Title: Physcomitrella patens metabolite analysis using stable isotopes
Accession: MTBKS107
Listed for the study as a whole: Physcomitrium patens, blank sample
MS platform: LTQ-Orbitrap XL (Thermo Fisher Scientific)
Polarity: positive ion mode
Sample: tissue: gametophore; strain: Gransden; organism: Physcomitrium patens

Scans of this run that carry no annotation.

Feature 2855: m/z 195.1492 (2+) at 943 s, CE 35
intense [> 33 %]: 107.0514 / 224.1958 / 288.1880
moderate [8–33 %]: 58.0832 / 59.0159 / 126.1991 / 289.2429
faint [≤ 8 %]: 60.1090 / 108.0932 / 109.0822 / 127.1345 / 138.0352 / 140.1608 / 153.1031 / 187.6990 / 225.2029 / 232.1917 / 290.2751 / 302.3633 / 318.3712 / 330.2245 / 332.3857

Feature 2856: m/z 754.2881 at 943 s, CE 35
intense [> 33 %]: 479.0653
moderate [8–33 %]: 276.0934
faint [≤ 8 %]: 294.0620

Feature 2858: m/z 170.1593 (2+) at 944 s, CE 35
intense [> 33 %]: 238.1949
moderate [8–33 %]: 58.0309 / 59.0005 / 239.2451
faint [≤ 8 %]: 60.1003 / 252.2575 / 280.3062

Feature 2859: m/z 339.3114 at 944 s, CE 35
intense [> 33 %]: 280.2864
faint [≤ 8 %]: 210.2545 / 252.2894

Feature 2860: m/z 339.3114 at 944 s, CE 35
intense [> 33 %]: 281.2498
moderate [8–33 %]: 280.4274
faint [≤ 8 %]: 210.1997 / 211.2612 / 253.3997

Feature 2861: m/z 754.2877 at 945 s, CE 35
intense [> 33 %]: 478.9909
moderate [8–33 %]: 276.1065
faint [≤ 8 %]: 293.9400

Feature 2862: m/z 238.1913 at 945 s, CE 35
intense [> 33 %]: 72.0164 / 98.9772 / 140.0517 / 167.1353
moderate [8–33 %]: 84.0778 / 86.1178 / 124.0796 / 220.1907
faint [≤ 8 %]: 70.0605 / 115.0493 / 150.1538 / 170.1665 / 221.2546

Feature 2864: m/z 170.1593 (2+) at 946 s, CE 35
intense [> 33 %]: 238.2302
moderate [8–33 %]: 57.9816 / 59.0187 / 239.2331 / 252.2356
faint [≤ 8 %]: 60.0590 / 140.6502 / 280.3075

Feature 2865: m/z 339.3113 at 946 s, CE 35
intense [> 33 %]: 280.2643
faint [≤ 8 %]: 210.1553 / 252.2523

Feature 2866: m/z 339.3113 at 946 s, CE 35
intense [> 33 %]: 281.3182
moderate [8–33 %]: 280.3600
faint [≤ 8 %]: 210.2578 / 211.2007

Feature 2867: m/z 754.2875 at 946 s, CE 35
intense [> 33 %]: 479.0667
moderate [8–33 %]: 276.0926
faint [≤ 8 %]: 294.0102

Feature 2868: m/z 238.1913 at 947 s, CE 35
intense [> 33 %]: 72.0108 / 140.1028
moderate [8–33 %]: 84.0339 / 86.0926 / 98.9606 / 124.0390 / 167.1353 / 220.2152
faint [≤ 8 %]: 115.0974 / 169.1915 / 221.1720
